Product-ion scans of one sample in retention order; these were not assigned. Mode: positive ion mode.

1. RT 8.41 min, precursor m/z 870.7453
59.0636=3 184.0725=2 264.2668=3 614.6174=3 632.6309=13 650.6402=2 794.6826=32 812.6909=10 870.7411=100

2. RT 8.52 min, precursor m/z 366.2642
88.1125=100

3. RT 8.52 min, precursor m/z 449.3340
59.0624=25 59.0716=12 419.3404=8 428.3282=9 428.8259=31 449.3403=100

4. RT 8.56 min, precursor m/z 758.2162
147.0658=1 221.0839=2 281.0494=11 339.2872=1 341.0150=5 355.0709=4 415.0341=4 429.0875=6 503.1026=9 758.2184=100

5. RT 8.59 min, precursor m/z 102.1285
60.0473=100 60.0836=19 102.1283=97

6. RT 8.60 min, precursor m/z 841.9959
184.0731=100 658.6426=5 660.6595=4 661.6610=38 678.6657=9 679.6752=64 782.6224=11 823.7057=6 838.6734=5 839.7097=5

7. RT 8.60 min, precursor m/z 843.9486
184.0734=100 808.6958=5 826.7075=8

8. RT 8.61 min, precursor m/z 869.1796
184.0730=76 684.5954=14 685.5988=28 808.6018=14 809.5917=33 844.6763=79 845.6835=74 866.6565=100 867.6609=79 869.1730=82

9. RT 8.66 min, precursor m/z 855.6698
184.0732=13 713.6451=4 714.6390=33 807.5812=3 838.7023=3 844.6752=68 855.6754=100

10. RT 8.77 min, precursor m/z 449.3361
59.0632=56 336.1878=9 368.3309=4 449.3379=100

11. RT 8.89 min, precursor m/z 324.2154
149.0222=100 205.0814=21 279.1529=39 279.1696=20 282.0897=10 324.2153=83

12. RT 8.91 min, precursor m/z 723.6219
59.0628=10 495.2701=3 551.3262=2 607.3887=3 608.5856=1 663.4518=14 705.6883=5 705.7123=3 706.5048=8 723.6250=100

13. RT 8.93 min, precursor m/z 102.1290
58.0687=4 60.0477=100 60.0835=20 102.1283=67

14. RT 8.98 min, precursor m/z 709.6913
407.3138=20 408.3157=28 409.3290=46 410.3368=58 411.3469=41 412.3493=43 435.3457=24 436.3490=35 576.5067=69 604.5363=100

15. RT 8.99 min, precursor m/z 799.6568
184.0729=100 264.2722=15 391.2760=23 392.2719=14 392.2876=70 619.6243=46 684.6068=49 781.6102=13 781.6556=77 781.6937=23

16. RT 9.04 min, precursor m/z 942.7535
184.0719=7 859.6807=7 872.6967=4 884.7008=100 942.7418=57

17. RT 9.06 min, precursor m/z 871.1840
184.0733=100 846.6952=11 847.6996=8 867.9285=5 868.6647=14 869.6737=11

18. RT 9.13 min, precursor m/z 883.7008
184.0724=8 711.6241=6 835.6166=10 872.7081=100 873.7107=5 883.6943=28

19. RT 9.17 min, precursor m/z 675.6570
360.3499=19 640.6271=100 675.6636=14

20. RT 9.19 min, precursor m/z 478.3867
88.1126=93 305.2326=8 448.3496=9 478.3873=100

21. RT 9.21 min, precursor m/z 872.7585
125.0000=8 184.0728=100 184.9617=4 608.4621=9 869.9229=32

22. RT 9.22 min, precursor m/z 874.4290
184.0732=100 185.0761=29 186.0775=8 689.6427=33 871.9162=9

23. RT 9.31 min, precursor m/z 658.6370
360.3520=15 640.6274=100 658.6401=36

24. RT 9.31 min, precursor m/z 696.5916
339.2897=44 397.3673=50 661.6119=100 679.6226=8

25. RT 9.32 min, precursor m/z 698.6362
339.2912=10 340.2921=14 341.2915=10 397.3651=9 398.3741=23 399.3777=13 425.3603=12 565.5118=8 663.6176=70 698.6394=100

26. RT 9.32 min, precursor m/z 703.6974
184.0755=13 314.2807=9 339.2889=16 340.2919=15 364.2528=5 365.2648=6 391.2800=6 562.5175=14 605.5553=9 703.6910=100

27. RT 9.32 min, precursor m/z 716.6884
59.0637=17 339.2932=11 378.2765=6 575.5021=5 601.4974=10 601.5210=29 699.5199=4 714.2446=5 714.4200=3 716.6968=100

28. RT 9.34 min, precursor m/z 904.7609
575.5036=12 587.5012=6 603.5306=5 605.4743=8 607.4883=4 631.4927=6 633.5093=4 846.6918=35 869.7602=19 904.7676=100

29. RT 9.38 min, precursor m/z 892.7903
575.5013=97 577.5159=34 601.5143=40 603.5319=49 619.5212=10 709.6091=7 833.5990=9 857.7559=69 875.7603=35 892.7828=100

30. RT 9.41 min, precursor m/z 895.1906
146.9817=9 576.5049=13 577.5083=14 689.6431=24 711.6243=74 712.6273=12 835.6164=100 836.6205=25 859.7637=19 895.1934=36

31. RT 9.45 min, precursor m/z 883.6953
184.0730=10 601.5219=12 711.6298=5 835.6195=9 872.7076=100

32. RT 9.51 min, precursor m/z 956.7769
184.0707=5 873.7059=6 896.7039=3 898.7189=80 956.7888=100

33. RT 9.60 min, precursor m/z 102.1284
58.0680=5 60.0475=100 60.0838=17 102.1278=65

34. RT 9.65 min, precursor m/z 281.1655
149.0230=57 150.0266=78 151.0279=100 205.0848=5 206.0895=9 207.0909=19 281.1649=28

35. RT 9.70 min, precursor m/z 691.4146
301.1410=30 413.2637=100 691.4099=31

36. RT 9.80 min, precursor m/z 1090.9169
628.6015=12 646.6098=13 1072.9060=100 1090.9106=88

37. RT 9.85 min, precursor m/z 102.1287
58.0679=7 60.0470=85 60.0836=23 102.1277=100

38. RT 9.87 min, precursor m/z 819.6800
519.4393=15 520.4429=23 521.4551=10 522.4582=14 547.4686=81 548.4725=100 574.4899=17 575.5016=13 576.5039=26 802.6969=24

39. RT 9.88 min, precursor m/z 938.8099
88.1132=14 547.4645=1 573.4848=2 577.5049=1 593.5035=1 601.5312=2 603.5461=1 879.6204=5 935.8522=1 938.8060=100

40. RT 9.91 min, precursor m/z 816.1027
184.0725=100 797.6693=4

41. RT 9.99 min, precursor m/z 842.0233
184.0723=100 547.4753=8 551.5092=4 571.4650=12 575.5076=6 687.6323=7 823.7417=12 823.7936=5

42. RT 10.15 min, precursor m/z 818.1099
184.0731=100 185.0754=14 519.4612=5 547.4675=35 573.4794=12 633.5735=17 760.5933=5

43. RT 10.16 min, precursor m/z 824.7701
524.4630=18 525.4689=23 549.4800=53 550.4816=85 551.4887=100 552.4974=87 553.4951=58 577.5043=18 578.5145=31 579.5184=22

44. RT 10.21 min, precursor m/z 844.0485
184.0720=100 185.0745=5 547.4792=7 572.4726=5 573.4821=8 573.5076=5 575.4875=14 659.5999=10 689.6486=6 825.6884=4

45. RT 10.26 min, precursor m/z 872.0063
184.0724=18 573.4854=71 575.5016=100 577.5159=33 599.5005=71 600.5084=6 601.5172=49 837.7325=7 854.7266=6 855.7393=40

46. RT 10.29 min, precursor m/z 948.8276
311.2338=7 313.2529=5 339.2849=8 575.4957=7 601.5145=72 603.5299=100 627.5306=9 649.5145=62 651.5298=18 931.7676=39

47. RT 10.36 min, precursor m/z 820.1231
184.0693=16 184.0817=9 521.4508=12 547.4383=8 547.4671=43 547.4921=17 548.4727=65 549.4874=100 575.4796=10 575.5114=18

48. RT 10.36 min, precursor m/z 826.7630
526.4792=5 550.4876=10 551.4903=24 552.4928=40 553.5004=28 554.5077=12 555.5156=9 580.5226=6 581.5289=4 826.7626=100

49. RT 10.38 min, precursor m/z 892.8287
59.0624=1 88.1130=25 549.4807=2 550.4843=2 575.4996=1 576.5090=2 577.5132=1 578.5180=2 832.7401=2 892.8248=100

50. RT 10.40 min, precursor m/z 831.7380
549.4851=20 551.5015=15 575.4988=43 577.5175=27 603.5383=3 690.6456=6 831.7338=100

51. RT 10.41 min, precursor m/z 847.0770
184.0732=9 547.4662=44 549.4857=38 551.5022=5 573.4872=42 575.5007=100 577.5085=4 661.6119=6 829.7271=7

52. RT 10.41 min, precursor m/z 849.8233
549.4847=53 550.4880=68 551.5004=38 552.5034=54 575.4996=76 576.5033=100 577.5150=51 578.5180=70 604.5364=16 832.7437=14

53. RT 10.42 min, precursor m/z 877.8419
576.5043=66 577.5074=100 578.5118=92 579.5230=51 580.5267=39 602.5201=34 603.5238=64 604.5289=67 605.5388=42 606.5411=36

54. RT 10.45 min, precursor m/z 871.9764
184.0730=100 185.0760=8 550.4852=7 574.4870=13 575.5095=7 599.4965=9 600.4987=11 687.6360=6 854.7392=7 869.9437=5

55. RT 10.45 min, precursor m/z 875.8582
574.4880=11 575.4980=76 576.5016=100 577.5131=60 578.5167=77 601.5135=65 602.5173=92 603.5308=36 604.5319=55 858.7563=51

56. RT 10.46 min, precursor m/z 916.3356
610.8710=11 611.8756=74 612.8828=70 613.8885=36 614.8913=5 916.3340=100

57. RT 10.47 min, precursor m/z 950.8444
313.2485=9 339.2859=9 577.5134=25 603.5311=100 605.5460=4 629.5438=18 651.5314=57 653.5485=5 677.5454=14 933.7842=42

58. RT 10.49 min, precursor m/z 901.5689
578.5191=14 600.5037=13 601.5142=100 602.5179=87 603.5302=68 604.5328=65 627.5317=10 628.5355=18 866.7631=10 884.7723=57

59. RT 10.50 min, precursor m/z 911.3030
606.8462=11 607.8490=15 608.8593=15 609.8606=10 610.8730=9 611.8738=7 612.8832=4 613.8853=2 905.7455=3 911.3029=100

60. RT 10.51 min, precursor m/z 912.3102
591.5330=11 607.8500=14 608.8549=18 609.8656=17 610.8732=11 611.8782=8 612.8827=3 613.5164=2 895.7770=2 912.3126=100

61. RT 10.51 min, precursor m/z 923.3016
88.1133=2 575.5031=1 577.5256=2 578.5153=1 579.5220=1 634.8480=1 649.5251=1 923.3057=100

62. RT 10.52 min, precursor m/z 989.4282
88.1125=9 551.5002=2 715.6176=3 873.7149=4 906.7860=2 907.7598=19 907.7910=4 931.7665=40 972.8879=4 989.4269=100

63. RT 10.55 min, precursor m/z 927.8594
577.5160=33 578.5205=52 603.5314=44 604.5358=77 627.5331=53 628.5355=100 630.5493=21 653.5465=21 654.5509=49 910.7896=97

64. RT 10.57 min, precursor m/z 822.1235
522.4619=14 547.4671=18 548.4690=22 549.4880=100 550.4932=58 551.4952=18 551.5142=11 576.4861=8 576.5129=13 804.7084=6

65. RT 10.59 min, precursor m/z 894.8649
59.0626=7 88.1132=100 184.0726=12 552.5034=14 577.5140=16 578.5197=38 711.6050=8 711.6382=10 834.7495=11 835.6185=26

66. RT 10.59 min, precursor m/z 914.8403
591.5322=5 599.5021=8 601.5159=75 603.5327=17 615.5314=100 617.5470=71 627.5305=5 629.5454=5 641.5464=5 897.7906=27

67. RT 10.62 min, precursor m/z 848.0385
184.0733=22 547.4680=25 548.4749=48 549.4811=22 550.4878=43 573.4880=22 574.4893=39 575.5053=65 576.5043=100 662.6096=24

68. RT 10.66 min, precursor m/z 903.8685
575.5024=8 576.5053=13 601.5173=17 602.5206=26 603.5304=83 604.5341=100 605.5529=20 606.5461=25 630.5522=16 886.7904=35

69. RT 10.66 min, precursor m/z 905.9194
602.5214=7 603.5307=30 604.5363=74 605.5394=100 606.5433=87 607.5564=12 608.5593=9 631.5560=5 632.5599=6 888.7990=18

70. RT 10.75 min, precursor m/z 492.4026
102.1288=100 475.4563=4 492.4048=60

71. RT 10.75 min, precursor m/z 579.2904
301.1413=100 579.2886=20

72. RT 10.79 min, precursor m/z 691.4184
301.1403=33 413.2647=100 691.4164=26

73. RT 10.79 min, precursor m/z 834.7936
535.5016=22 535.5308=7 537.5209=100 561.5191=85 563.5157=8 563.5381=22 575.5016=29 577.5078=25 661.6061=7 817.7759=8

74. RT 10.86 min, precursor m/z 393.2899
57.0713=9 149.0234=96 150.0268=100 151.0278=59 168.0363=10 169.0358=11 280.1707=9 281.1595=11 281.1733=14 393.2894=93

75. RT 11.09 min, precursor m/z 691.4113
301.1416=30 413.2655=100 691.4179=36

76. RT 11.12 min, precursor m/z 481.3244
339.2890=14 340.2921=100

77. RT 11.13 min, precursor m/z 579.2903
301.1401=100 579.2911=19

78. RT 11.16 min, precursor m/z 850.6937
549.4860=5 550.4886=5 551.5004=47 576.5065=7 577.5176=100 578.5250=4 579.5264=7 850.6918=5

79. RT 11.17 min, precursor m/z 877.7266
576.5042=7 577.5150=54 578.5222=100 603.5306=29 604.5355=65 606.5494=4 860.7738=6

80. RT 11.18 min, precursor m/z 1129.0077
573.4886=7 575.5054=13 577.5189=7 601.5165=5 603.5328=4 829.7264=9 855.7403=22 857.7588=4 1111.9845=5 1129.0078=100

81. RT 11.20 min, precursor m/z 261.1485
98.9767=93 99.9799=75 139.9997=14 140.9981=29 142.0357=29 159.0003=61 159.0305=55 201.0213=45 242.9691=37 244.1492=100

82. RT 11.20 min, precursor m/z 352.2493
74.0985=100 352.2484=45

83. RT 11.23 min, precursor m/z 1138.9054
459.2422=3 502.2879=33 752.5533=19 1138.9117=100

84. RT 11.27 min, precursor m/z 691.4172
301.1414=31 413.2656=100 691.4145=40

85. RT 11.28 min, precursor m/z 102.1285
58.0676=10 60.0472=82 60.0838=28 74.0980=5 102.1276=100

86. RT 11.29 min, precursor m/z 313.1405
91.0550=77 149.0228=100 205.0859=32 269.0407=9 271.1232=4 295.1848=7 313.1434=47

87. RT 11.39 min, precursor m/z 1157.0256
575.5052=4 577.5188=6 601.5166=9 603.5338=13 605.5514=1 857.7565=14 883.7691=12 885.7642=1 1140.0140=3 1157.0393=100

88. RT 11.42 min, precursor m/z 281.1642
149.0229=60 150.0264=82 151.0284=100 206.0893=8 207.0910=18 281.1652=24

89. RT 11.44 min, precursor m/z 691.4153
301.1398=34 413.2647=100 691.4149=38

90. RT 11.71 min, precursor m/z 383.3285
301.1394=100 383.3286=62

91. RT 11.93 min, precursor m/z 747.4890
184.0725=6 605.5425=1 606.5510=11 627.5297=3 632.5628=2 649.5135=18 747.4920=100

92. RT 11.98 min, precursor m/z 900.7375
184.0722=15 601.5160=100 603.5274=52 715.6539=6 883.7698=15

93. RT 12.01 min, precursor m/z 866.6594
207.9982=1 579.5315=12 661.6187=1 681.5764=2 683.5927=4 784.5707=1 807.5834=7 866.6568=100

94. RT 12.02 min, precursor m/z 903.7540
602.5193=5 603.5299=47 604.5349=100 845.6799=8 886.7822=6

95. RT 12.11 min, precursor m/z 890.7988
577.5099=4 591.5304=11 603.5301=4 707.5892=2 774.5387=2 803.5511=19 832.6555=2 873.7638=2 873.9189=3 890.7986=100

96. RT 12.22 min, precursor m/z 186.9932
54.9420=6 88.0230=9 104.9928=100 113.9725=8 127.9548=26 145.0910=5 145.9644=14 169.0855=7 169.9667=27 186.9948=63

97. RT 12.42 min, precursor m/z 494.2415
102.1275=27 103.1304=13 167.9911=6 277.2160=7 293.1924=6 406.4025=73 423.4298=9 476.2263=69 477.4753=44 494.2387=100

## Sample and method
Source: Mus musculus
This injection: treatment: control diet; time: 16 weeks of age; material: sciatic nerve; strain: C57BL/6
Project: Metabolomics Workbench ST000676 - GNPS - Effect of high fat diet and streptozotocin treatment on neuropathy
